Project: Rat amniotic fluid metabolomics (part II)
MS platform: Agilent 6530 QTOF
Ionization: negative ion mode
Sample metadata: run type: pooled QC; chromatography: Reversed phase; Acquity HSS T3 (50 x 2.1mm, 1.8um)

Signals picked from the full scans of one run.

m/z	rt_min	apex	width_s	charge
267.848	17.73	1.3e3	143	-
201.889	17.73	1.2e3	50	-
498.289	17.74	1.4e3	10	1
235.925	17.77	1.2e3	45	-
885.552	17.79	9.2e2	78	-
304.914	17.80	2.4e3	296	-
244.972	17.80	9.2e2	8	-
219.847	17.82	1.7e3	27	-
221.842	17.85	9.9e2	5	-
146.935	17.88	1.3e3	58	-
129.972	17.89	1.1e3	18	-
201.888	17.90	1.3e3	38	-
207.931	17.92	1.3e3	20	-
239.083	17.92	1.1e3	7	-
368.890	17.92	9.9e2	23	-
279.613	17.92	1.0e3	12	-
128.951	17.93	9.2e2	12	-
215.165	17.94	1.6e3	16	-
288.619	17.96	9.9e2	52	-
525.343	17.97	1.8e3	5	-
243.160	17.98	9.8e2	6	-
271.833	18.02	9.6e2	14	-
175.959	18.02	1.2e3	73	-
221.842	18.02	9.8e2	6	-
211.917	18.02	9.5e2	59	-
309.171	18.03	1.1e3	9	-
129.936	18.04	1.5e3	52	-
224.564	18.05	2.3e3	213	-
300.905	18.06	1.0e3	8	-
239.904	18.06	9.7e2	53	-
257.819	18.07	1.5e3	145	-
225.068	18.12	2.1e3	4	-
207.929	18.12	9.7e2	4	-
261.149	18.12	9.2e2	5	-
132.944	18.15	9.8e2	20	-
154.989	18.16	9.9e2	10	-
263.164	18.16	9.7e2	5	-
125.873	18.16	9.6e2	28	-
205.840	18.17	2.1e3	197	-
134.891	18.18	1.9e3	109	-
207.933	18.18	1.1e3	6	-
239.082	18.21	1.3e3	13	-
238.576	18.22	9.7e2	5	-
531.309	18.22	2.6e3	5	1
255.823	18.22	1.6e3	138	-
187.874	18.23	1.0e3	56	-
192.927	18.25	9.1e2	4	-
238.580	18.25	9.1e2	7	-
145.929	18.27	1.8e3	115	-
134.865	18.28	2.1e3	158	-
239.083	18.28	1.2e3	11	-
178.971	18.28	9.6e2	6	-
152.979	18.29	1.3e3	55	-
650.139	18.30	9.6e2	7	1
682.149	18.31	1.2e3	6	1
329.851	18.32	9.1e2	7	-
178.966	18.32	9.2e2	3	-
192.929	18.33	1.1e3	24	-
345.207	18.33	1.1e3	6	-
154.985	18.34	9.5e2	7	-
269.838	18.35	1.1e3	8	-
190.928	18.37	2.1e3	603	-
631.240	18.38	1.1e3	6	1
287.077	18.38	1.1e3	5	-
658.157	18.38	1.0e3	6	-
178.966	18.40	1.0e3	5	-
281.860	18.41	9.1e2	5	-
146.934	18.42	1.3e3	37	-
136.861	18.42	9.7e2	21	-
235.858	18.43	9.4e2	57	-
267.849	18.45	1.2e3	28	-
235.860	18.45	9.5e2	7	-
283.115	18.45	9.4e2	6	-
152.979	18.46	1.2e3	92	-
239.081	18.46	1.2e3	9	-
269.840	18.50	9.8e2	12	-
207.930	18.52	1.2e3	20	-
288.619	18.52	1.1e3	43	-
582.270	18.52	1.0e3	10	-
221.843	18.53	1.2e3	116	-
207.932	18.53	1.2e3	27	-
134.892	18.57	2.3e3	16	-
258.056	18.58	9.7e2	90	-
283.111	18.61	1.9e3	18	-
233.862	18.61	1.5e3	98	-
92.928	18.61	1.3e3	34	-
541.338	18.62	4.6e3	5	1
221.946	18.62	3.0e3	502	-
531.310	18.63	2.4e3	5	1
265.851	18.63	1.7e3	38	-
431.221	18.64	1.4e3	5	-
395.243	18.64	1.3e3	5	1
238.931	18.65	9.7e2	37	-
508.875	18.65	9.3e2	95	-
136.893	18.67	1.1e3	11	-
219.847	18.67	1.7e3	69	-
581.242	18.67	1.3e3	5	-
225.066	18.69	2.7e3	71	-
238.579	18.69	1.0e3	24	-
235.924	18.72	1.1e3	30	-
187.874	18.76	1.0e3	33	-
269.841	18.77	1.1e3	15	-
291.158	18.77	1.4e3	3	-
279.863	18.77	1.4e3	6	-
215.869	18.79	1.7e3	299	-
349.167	18.81	4.1e3	5	1
113.081	18.81	9.3e2	172	-
239.083	18.82	1.3e3	22	-
110.976	18.84	2.6e3	305	-
136.890	18.87	9.9e2	3	-
265.852	18.87	1.5e3	29	-
269.841	18.87	1.0e3	11	-
134.892	18.88	2.1e3	7	-
300.902	18.90	1.4e3	229	-
165.893	18.90	9.4e2	6	-
329.852	18.91	9.1e2	8	-
217.865	18.92	1.3e3	81	-
233.860	18.92	1.1e3	7	-
609.325	18.92	2.0e3	5	1
627.283	18.93	2.7e3	5	1
230.954	18.93	9.9e2	5	-
446.905	18.94	9.9e2	23	-
207.928	18.96	1.1e3	4	-
136.894	18.96	9.5e2	9	-
178.966	18.96	9.2e2	3	-
464.301	18.97	3.0e3	5	1
300.900	18.98	1.1e3	5	-
293.175	18.98	9.8e2	5	-
102.957	19.04	3.9e3	658	-
134.885	19.04	2.0e3	8	-
166.924	19.04	2.0e3	750	-
146.931	19.07	1.3e3	5	-
525.345	19.07	9.9e2	4	-
387.287	19.08	2.1e3	5	1
368.890	19.08	9.3e2	20	-
203.885	19.08	1.1e3	22	-
288.620	19.09	1.0e3	38	-
238.579	19.11	1.3e3	8	-
211.917	19.11	1.1e3	44	-
154.994	19.11	1.1e3	9	-
294.884	19.11	1.0e3	25	-
217.865	19.15	1.2e3	43	-
279.614	19.15	1.0e3	25	-
239.080	19.16	1.3e3	6	-
238.932	19.16	1.1e3	38	-
269.841	19.17	1.1e3	13	-
136.892	19.17	1.0e3	12	-
207.932	19.18	1.1e3	13	-
234.910	19.18	9.3e2	11	-
175.959	19.20	1.3e3	114	-
230.955	19.20	9.1e2	21	-
146.934	19.21	1.3e3	24	-
257.176	19.21	9.7e2	4	-
136.889	19.22	1.2e3	4	-
134.892	19.23	2.3e3	5	-
239.084	19.23	1.5e3	7	-
239.905	19.23	1.0e3	16	-
267.850	19.23	1.1e3	26	-
203.886	19.24	9.9e2	21	-
219.846	19.25	1.4e3	9	-
132.943	19.25	1.3e3	10	-
238.581	19.26	1.1e3	10	-
235.924	19.27	9.3e2	16	-
125.873	19.28	9.5e2	35	-
282.099	19.28	1.4e3	6	-
178.963	19.29	1.1e3	7	-
239.080	19.30	1.3e3	7	-
281.863	19.32	1.1e3	80	-
294.884	19.33	9.5e2	20	-
136.892	19.35	1.4e3	10	-
523.326	19.36	1.1e3	4	-
187.874	19.36	1.0e3	29	-
368.886	19.36	9.9e2	11	-
132.938	19.38	1.2e3	16	-
129.973	19.38	9.8e2	27	-
134.892	19.39	2.3e3	6	-
238.078	19.40	4.1e3	325	-
372.901	19.40	1.6e3	113	-
178.963	19.40	9.2e2	5	-
269.839	19.41	1.1e3	30	-
238.932	19.41	1.0e3	7	-
271.835	19.41	9.2e2	35	-
207.934	19.42	1.1e3	5	-
556.326	19.43	4.4e3	5	1
129.970	19.43	9.4e2	11	-
281.863	19.43	1.2e3	16	-
170.943	19.43	9.9e2	59	-
557.326	19.44	1.5e3	4	-
134.864	19.46	1.8e3	6	-
230.956	19.46	9.3e2	30	-
233.862	19.48	1.5e3	55	-
329.848	19.48	1.1e3	10	-
192.928	19.48	1.1e3	39	-
238.579	19.48	1.0e3	16	-
279.614	19.51	1.0e3	15	-
243.196	19.52	1.5e3	7	-
154.989	19.54	1.3e3	6	-
542.330	19.54	9.4e2	4	-
995.656	19.55	1.8e3	4	1
235.924	19.58	1.1e3	32	-
146.933	19.60	1.3e3	13	-
238.577	19.60	9.6e2	6	-
581.245	19.61	1.2e3	6	-
361.201	19.62	1.3e3	14	-
508.873	19.62	9.7e2	8	-
134.864	19.64	1.8e3	8	-
219.848	19.64	1.4e3	29	-
281.122	19.64	9.0e2	8	-
523.328	19.65	3.4e3	5	1
513.298	19.65	1.5e3	5	1
239.084	19.65	1.5e3	10	2
178.962	19.66	1.0e3	13	-
316.946	19.69	9.5e2	80	-
125.873	19.71	1.1e3	12	-
234.910	19.73	9.8e2	19	-
279.867	19.73	1.5e3	141	-
498.926	19.74	9.6e2	14	-
440.888	19.75	1.3e3	165	-
281.863	19.75	1.1e3	11	-
178.960	19.76	1.1e3	9	-
217.866	19.76	1.0e3	15	-
257.819	19.77	1.3e3	33	-
265.852	19.78	1.3e3	35	-
238.928	19.78	9.7e2	3	-
207.932	19.81	1.1e3	11	-
192.926	19.82	1.1e3	6	-
162.839	19.83	1.7e3	81	-
134.864	19.83	2.2e3	6	-
345.166	19.83	1.8e3	5	-
229.180	19.83	1.5e3	61	-
433.259	19.83	1.5e3	5	1
233.860	19.83	1.2e3	7	-
239.084	19.83	1.2e3	11	-
281.126	19.83	1.1e3	8	-
407.136	19.84	1.2e3	5	-
271.064	19.86	1.1e3	6	-
651.483	19.88	1.5e3	4	1
300.067	19.88	1.4e3	5	-
464.236	19.88	9.4e2	5	2
290.038	19.88	9.2e2	4	-
604.203	19.88	2.5e3	5	1
611.288	19.88	2.5e3	5	1
301.095	19.88	1.5e3	5	-
136.893	19.88	1.3e3	27	-
614.231	19.88	1.3e3	4	-
171.139	19.88	9.7e2	4	-
640.180	19.88	9.6e2	4	-
624.261	19.89	1.9e3	6	1
542.331	19.89	1.6e3	8	1
446.904	19.89	9.1e2	56	-
591.322	19.90	9.8e2	6	-
146.933	19.92	1.2e3	12	-
134.892	19.93	2.8e3	14	-
132.943	19.93	1.3e3	3	-
207.934	19.93	9.1e2	6	-
265.853	19.96	1.3e3	23	-
267.848	19.96	1.0e3	23	-
983.995	19.96	9.2e2	70	-
221.844	19.97	1.1e3	16	-
435.271	19.97	1.0e3	6	1
280.622	19.98	2.2e3	114	-
258.055	19.98	9.1e2	10	-
192.928	19.98	9.6e2	17	-
154.984	19.99	1.2e3	6	-
136.889	19.99	1.1e3	2	-
239.083	20.00	1.4e3	22	-
134.864	20.01	1.8e3	5	-
172.867	20.03	9.1e2	43	-
255.820	20.05	1.1e3	7	-
146.931	20.06	1.5e3	20	-
136.861	20.06	9.4e2	19	-
576.859	20.06	9.1e2	39	-
205.840	20.07	1.9e3	24	-
255.229	20.08	1.1e3	6	-
238.578	20.08	9.6e2	4	-
247.170	20.08	1.9e3	5	-
443.169	20.08	1.4e3	4	-
293.176	20.09	2.0e3	5	1
956.976	20.09	1.1e3	82	-
345.132	20.10	1.1e3	5	-
235.858	20.10	1.0e3	16	-
329.849	20.10	9.9e2	19	-
275.166	20.11	2.0e3	5	1
219.845	20.11	1.3e3	10	-
215.870	20.12	1.5e3	68	-
769.336	20.12	1.3e3	5	1
281.863	20.12	1.2e3	50	-
225.066	20.13	2.9e3	121	2
779.364	20.13	1.7e3	5	1
499.293	20.13	1.2e3	19	-
329.853	20.14	9.4e2	12	-
203.885	20.15	9.3e2	31	-
211.918	20.16	1.0e3	19	-
207.933	20.16	9.6e2	19	-
498.289	20.17	3.8e3	17	-
187.873	20.17	9.5e2	18	-
437.286	20.17	9.2e2	6	-
201.888	20.18	1.4e3	4	-
294.884	20.18	9.2e2	13	-
184.914	20.18	9.1e2	21	-
368.890	20.20	1.1e3	101	-
238.580	20.20	1.0e3	21	-
154.984	20.22	9.8e2	3	-
136.892	20.23	1.4e3	14	-
219.847	20.23	1.4e3	53	-
229.180	20.23	9.9e2	18	-
221.842	20.23	9.9e2	15	-
288.619	20.25	1.6e3	48	-
192.928	20.25	1.0e3	12	-
382.206	20.26	1.9e3	5	1
350.209	20.27	1.3e3	10	-
255.823	20.27	1.2e3	62	-
525.304	20.28	2.3e3	4	1
439.354	20.28	1.8e3	5	1
429.326	20.28	2.8e3	5	1
136.894	20.29	1.2e3	8	-
258.057	20.30	9.3e2	17	-
301.182	20.33	1.3e3	5	-
265.851	20.34	1.5e3	11	-
329.850	20.35	9.6e2	17	-
269.839	20.36	1.1e3	32	-
239.085	20.37	1.1e3	17	-
233.860	20.38	1.3e3	4	-
372.901	20.41	1.5e3	74	-
397.224	20.41	9.4e2	6	-
271.835	20.42	9.6e2	35	-
207.929	20.43	9.6e2	10	-
407.280	20.44	1.8e3	5	1
238.579	20.44	1.1e3	16	-
217.865	20.44	1.1e3	43	-
265.853	20.45	1.3e3	41	-
281.124	20.46	9.2e2	36	-
238.931	20.48	1.1e3	43	-
243.196	20.49	1.8e3	20	-
146.935	20.49	1.4e3	4	-
269.842	20.49	1.0e3	8	-
257.821	20.50	1.2e3	13	-
361.202	20.52	1.8e3	13	-
279.867	20.53	1.4e3	54	-
134.890	20.54	3.3e3	30	-
239.082	20.54	1.2e3	14	-
283.263	20.54	9.1e2	25	-
368.887	20.58	9.1e2	5	-
239.078	20.58	9.1e2	4	-
146.932	20.59	1.5e3	7	-
165.894	20.61	9.4e2	10	-
431.244	20.62	9.5e2	11	-
280.620	20.63	1.7e3	9	-
294.885	20.63	1.0e3	32	-
154.988	20.64	1.2e3	5	-
129.972	20.65	9.8e2	62	-
267.850	20.65	9.3e2	21	-
205.840	20.67	2.3e3	40	-
293.179	20.68	1.1e3	19	-
187.874	20.68	1.0e3	23	-
377.271	20.69	1.3e3	30	-
239.085	20.71	1.3e3	5	-
279.614	20.74	1.1e3	13	-
152.978	20.74	1.0e3	22	-
315.253	20.76	1.5e3	5	-
257.819	20.76	1.0e3	18	-
431.243	20.78	1.2e3	4	-
294.887	20.78	9.4e2	4	-
170.943	20.79	1.0e3	34	-
232.916	20.80	1.9e3	3	-
267.849	20.80	9.1e2	9	-
300.902	20.82	1.5e3	43	-
265.854	20.83	1.1e3	6	-
134.892	20.84	3.7e3	14	-
281.864	20.84	9.9e2	32	-
271.835	20.84	9.9e2	23	-
399.254	20.88	3.4e3	4	1
235.858	20.88	1.1e3	61	-
238.931	20.88	1.1e3	68	-
288.617	20.89	1.0e3	4	-
269.840	20.91	1.1e3	32	-
279.614	20.93	1.0e3	9	-
705.329	20.94	1.3e3	4	1
184.913	20.96	1.1e3	28	-
586.347	20.96	9.4e2	4	1
257.819	20.96	9.2e2	5	-
310.930	20.97	3.0e3	604	-
304.914	20.97	2.9e3	248	-
446.904	20.97	9.6e2	58	-
221.843	20.98	1.2e3	37	-
101.024	20.98	1.0e3	83	-
154.994	20.98	1.3e3	3	-
170.870	20.99	1.2e3	38	-
255.824	20.99	9.2e2	11	-
235.860	21.00	9.1e2	5	-
376.226	21.01	3.0e3	11	-
243.890	21.01	9.1e2	51	-
288.620	21.02	1.1e3	45	-
279.868	21.04	1.3e3	4	-
211.918	21.04	1.1e3	39	-
134.889	21.05	3.1e3	6	-
239.085	21.08	1.4e3	6	-
257.819	21.08	1.1e3	7	-
238.580	21.08	9.4e2	25	-
215.872	21.09	1.2e3	17	-
